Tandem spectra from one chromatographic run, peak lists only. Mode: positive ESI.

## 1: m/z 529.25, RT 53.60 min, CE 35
449.16   999
269.27   321
287.17   259
271.31   115
511.28   80
431.24   50
229.21   43
212.13   26
413.19   25
227.32   25
367.17   23
177.21   22
201.27   21
171.24   19
213.07   17
393.27   16
231.30   16
365.11   14
303.32   14
253.17   12
331.23   10
347.94   10

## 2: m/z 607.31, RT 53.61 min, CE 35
445.28   999
283.24   552
589.26   479
255.21   377
427.31   290
571.18   280
301.15   234
409.23   156
281.26   156
553.29   117
253.17   114
265.23   113
443.32   110
487.47   87
224.99   73
227.12   65
391.19   64
425.24   64
579.26   62
209.22   61
239.06   55
269.26   55

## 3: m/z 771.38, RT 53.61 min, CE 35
535.11   999
753.21   962
591.32   516
727.63   480
306.27   471
572.66   462
609.38   427
468.21   420
739.36   416
445.19   415
752.48   357
726.62   350
463.53   336
734.77   329
523.29   329
504.45   311
733.28   304
538.09   296
287.04   289
608.72   282
709.49   276
519.65   265

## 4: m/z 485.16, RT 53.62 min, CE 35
176.94   999
305.08   623
286.99   570
243.07   267
449.23   161
431.17   135
467.23   127
269.07   119
144.83   99
261.12   70
323.13   70
231.08   60
255.00   57
204.95   54
259.18   48
448.58   39
273.04   23
188.74   22
412.99   21
441.36   19
466.22   18
241.04   17

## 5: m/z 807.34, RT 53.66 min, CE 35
775.27   999
613.31   288
645.18   143
684.31   54
652.30   36
757.35   15
490.30   12
522.21   12
595.26   11

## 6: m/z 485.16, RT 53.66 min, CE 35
176.92   999
305.08   608
287.07   608
243.10   195
449.04   171
467.29   140
431.26   114
261.09   100
144.88   81
255.05   61
466.53   60
205.02   59
269.13   57
231.15   47
413.21   45
323.21   41
236.51   29
247.16   24
258.92   21
189.30   17
240.95   17
211.02   16

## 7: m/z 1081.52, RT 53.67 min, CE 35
918.70   999
695.33   606
1000.37   400
969.82   386
765.85   350
882.87   316
613.23   257
521.46   197
595.14   182

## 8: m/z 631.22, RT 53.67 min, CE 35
304.97   999
433.08   977
287.00   608
323.09   379
612.26   237
243.08   221
613.25   212
231.03   193
239.10   184
339.08   178
177.02   169
415.22   142
448.93   137
261.06   135
205.08   125
431.09   113
485.15   108
451.15   103
595.26   95
469.20   89
269.12   88
405.09   86

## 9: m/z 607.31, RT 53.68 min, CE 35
445.25   999
589.30   434
283.20   369
255.23   302
301.12   285
427.31   221
571.26   200
281.15   174
253.19   152
443.37   144
225.05   128
265.22   126
553.21   92
263.17   83
409.23   80
417.35   78
391.30   76
299.14   67
579.34   62
367.19   61
279.20   55
529.42   50

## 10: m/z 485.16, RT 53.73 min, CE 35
176.95   999
286.98   608
305.09   586
243.08   204
449.01   183
431.19   124
205.02   95
144.95   91
261.13   89
269.09   87
467.09   79
231.06   60
323.08   51
211.10   39
236.86   35
255.16   32
215.12   25
247.11   24
259.09   23
245.01   23
413.14   20
194.94   20

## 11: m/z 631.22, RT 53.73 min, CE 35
432.94   999
305.01   826
287.02   661
323.12   402
612.21   352
613.21   311
448.95   242
176.95   221
339.02   211
243.18   203
231.05   180
238.97   172
468.30   170
261.05   135
431.20   123
485.09   118
415.18   85
595.08   84
269.05   83
306.14   81
450.25   81
255.21   77

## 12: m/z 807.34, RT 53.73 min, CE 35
775.25   999
613.28   400
645.15   177
652.21   63
684.28   49
757.24   26
448.31   18
522.15   13
490.20   13
739.35   12
595.29   11
487.17   11

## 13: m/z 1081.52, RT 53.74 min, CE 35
1037.25   999
944.55   995
469.23   933
940.06   677
861.75   427
803.04   425
747.63   371
407.35   235

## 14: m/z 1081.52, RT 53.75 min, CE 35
405.31   999
492.32   919
809.64   562
619.23   272
817.08   180

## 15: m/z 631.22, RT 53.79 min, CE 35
433.06   999
305.07   982
287.02   738
612.23   566
468.33   386
323.08   332
613.22   331
243.02   327
238.95   256
176.98   254
449.09   231
261.11   229
415.21   219
339.07   208
231.05   202
450.64   165
485.14   165
306.20   151
211.05   121
469.20   118
594.32   95
204.98   94

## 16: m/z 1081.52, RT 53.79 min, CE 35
919.40   999
477.07   872
913.59   604
455.23   479
902.56   428
737.40   419
935.38   371
441.60   305
933.55   166
1062.85   165

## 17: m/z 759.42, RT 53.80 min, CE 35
740.94   999
741.63   756
723.16   541
656.47   246
715.37   222
742.76   169
411.20   169
637.29   168
437.34   163
242.81   136
730.94   136
456.33   131
470.28   131
561.98   124
608.53   109
391.42   107
614.04   106
329.10   104
579.39   99
252.19   94
433.77   88
578.67   85

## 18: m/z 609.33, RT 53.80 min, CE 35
591.34   999
573.67   626
555.70   592
447.25   458
255.20   397
411.30   308
392.95   286
375.55   273
282.96   213
572.87   209
301.21   199
443.23   197
199.54   192
281.25   190
529.26   183
531.56   176
565.44   170
456.59   165
394.06   163
592.13   161
227.24   159
429.40   125

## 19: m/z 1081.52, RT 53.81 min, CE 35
779.74   999
763.96   381
1050.25   371
603.45   329
1064.50   283
314.17   225
781.54   157
782.62   145
715.42   133

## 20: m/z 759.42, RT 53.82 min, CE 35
741.55   999
723.17   975
740.48   883
715.39   654
597.20   516
537.34   480
613.14   422
697.22   413
474.21   363
493.36   287
603.62   275
554.46   260
675.42   252
727.31   250
646.63   249
598.65   215
714.50   215
725.26   205
640.45   201
658.32   192
573.06   191
583.28   178

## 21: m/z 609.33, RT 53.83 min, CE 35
591.28   999
537.81   564
555.69   549
411.61   297
393.08   278
375.59   249
376.29   209
283.26   207
528.87   202
393.81   188
556.35   186
549.24   180
447.19   158
257.55   127
301.25   123
581.11   122
271.43   122
573.46   117
592.82   108
513.27   106
357.66   106
410.78   106

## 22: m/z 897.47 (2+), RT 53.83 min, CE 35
880.61   999
832.53   747
865.45   561
853.16   465
359.37   447
749.42   404
797.74   388
288.34   281
344.92   277
862.47   275
572.43   260
717.51   249
699.63   223
879.22   222
340.74   220
776.30   194
335.55   186
703.18   161
259.12   161
437.43   105
506.26   88
847.11   88

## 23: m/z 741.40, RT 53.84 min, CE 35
667.52   999
723.32   968
415.20   860
433.34   778
379.29   766
595.06   743
269.30   683
577.20   647
449.46   632
705.41   542
397.33   502
271.28   500
692.58   498
524.74   456
431.35   419
287.26   418
561.34   413
541.19   406
297.20   394
323.40   358
687.26   347
253.08   334

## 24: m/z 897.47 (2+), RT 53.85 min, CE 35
1243.32   999
703.22   694
853.61   553
837.76   504
771.46   423
869.72   368
499.41   339
355.52   339
374.24   284

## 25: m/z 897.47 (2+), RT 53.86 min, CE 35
879.75   999
447.18   837
880.64   759
862.53   530
681.63   353
713.28   303
306.05   294
571.34   284
427.59   266
356.72   234
735.01   232
733.55   225
500.40   209
604.47   197
854.32   195
736.19   194
753.32   176
752.63   175
281.58   126
899.42   116
521.52   116
729.40   116

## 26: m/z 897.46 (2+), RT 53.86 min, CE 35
374.47   999
869.37   523
734.64   510
1166.28   486
643.45   331
712.30   318
715.24   297
255.00   251
415.35   242
587.83   125

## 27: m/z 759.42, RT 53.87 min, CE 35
597.12   999
715.24   679
736.50   677
723.47   424
730.98   329
669.46   320
741.27   252
740.58   225
465.10   198
443.27   193
544.79   165
559.77   161
583.42   153
699.50   151
436.83   145
455.47   139
379.37   138
271.22   138
407.41   136
434.48   135
432.01   126
594.86   126

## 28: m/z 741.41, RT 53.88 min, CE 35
723.01   999
415.37   746
269.25   743
287.06   673
667.83   469
687.36   449
397.20   384
595.46   316
433.26   290
630.27   260
311.04   248
543.48   218
253.13   218
577.26   204
700.99   203
482.50   195
293.28   193
285.35   189
706.38   187
449.25   187
558.44   184
513.48   180

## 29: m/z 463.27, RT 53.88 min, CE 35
445.17   999
283.17   451
301.18   447
255.23   252
427.24   195
409.21   152
299.11   150
227.17   119
265.27   81
189.16   76
391.30   71
281.15   62
203.21   60
253.04   53
381.24   53
205.16   52
317.21   50
213.09   46
245.16   44
159.11   43
271.22   43
199.19   40

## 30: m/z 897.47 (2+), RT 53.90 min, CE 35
853.51   999
677.38   591
395.46   542
878.72   348
879.90   252
635.04   204
649.41   192
555.22   155
469.42   144
477.56   131
564.81   106

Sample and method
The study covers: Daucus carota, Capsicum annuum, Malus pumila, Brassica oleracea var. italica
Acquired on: LTQ-FT (Thermo Fisher Scientific)
Run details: organism: Capsicum annuum; tissue: fruit; isolate: KDRI2022_SE62_KP009
Dataset: LC-MS analysis of 15 vegetables and fruits
